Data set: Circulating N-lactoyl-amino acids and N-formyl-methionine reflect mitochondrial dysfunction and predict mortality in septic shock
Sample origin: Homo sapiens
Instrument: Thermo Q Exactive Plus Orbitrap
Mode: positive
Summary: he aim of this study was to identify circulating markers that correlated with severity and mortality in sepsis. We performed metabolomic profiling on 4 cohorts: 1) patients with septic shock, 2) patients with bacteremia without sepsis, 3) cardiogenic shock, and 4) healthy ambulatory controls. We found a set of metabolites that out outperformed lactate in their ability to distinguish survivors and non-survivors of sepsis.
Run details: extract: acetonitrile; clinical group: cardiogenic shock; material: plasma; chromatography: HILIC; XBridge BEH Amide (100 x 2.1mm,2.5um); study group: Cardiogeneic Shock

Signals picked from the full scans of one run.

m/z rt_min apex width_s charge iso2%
198.185 14.45 3.2e4 14 - -
217.083 14.45 3.0e4 17 - -
628.194 14.45 2.7e4 9 1 -
184.170 14.45 2.3e4 13 - -
258.279 14.48 8.1e4 9 1 -
172.169 14.48 3.3e4 8 - -
122.096 14.50 5.7e5 8 1 -
156.138 14.50 3.6e4 18 - -
274.274 14.54 8.6e4 7 - -
191.104 14.54 4.9e4 22 - -
702.213 14.54 2.3e4 10 1 -
246.243 14.56 1.7e5 7 1 -
181.028 14.56 8.4e4 61 - -
302.940 14.56 3.4e4 57 - -
776.232 14.56 2.1e4 12 1 -
396.916 14.59 1.0e5 50 - -
400.887 14.59 5.6e4 65 - -
304.899 14.59 4.4e4 67 - -
446.135 14.59 2.3e4 118 - -
447.347 14.59 2.2e4 12 - -
339.038 14.61 8.1e4 43 - -
322.910 14.61 6.8e4 72 - -
218.211 14.61 4.2e4 7 - -
127.075 14.61 2.5e4 18 - -
139.123 14.63 7.4e4 9 - -
216.099 14.63 3.6e4 13 - -
361.019 14.63 2.9e4 43 - -
304.300 14.69 1.7e5 9 1 -
346.310 14.69 8.2e4 8 1 -
219.174 14.69 4.3e4 7 - -
277.071 14.69 2.9e4 101 - -
317.056 14.72 2.3e5 57 - -
348.326 14.72 9.7e4 8 1 -
330.098 14.72 6.8e4 106 - -
223.045 14.72 4.5e4 93 - -
382.877 14.72 4.0e4 68 - -
332.331 14.72 3.8e4 12 - -
303.087 14.72 3.1e4 95 - -
219.186 14.72 2.5e4 12 - -
397.915 14.72 2.5e4 47 - -
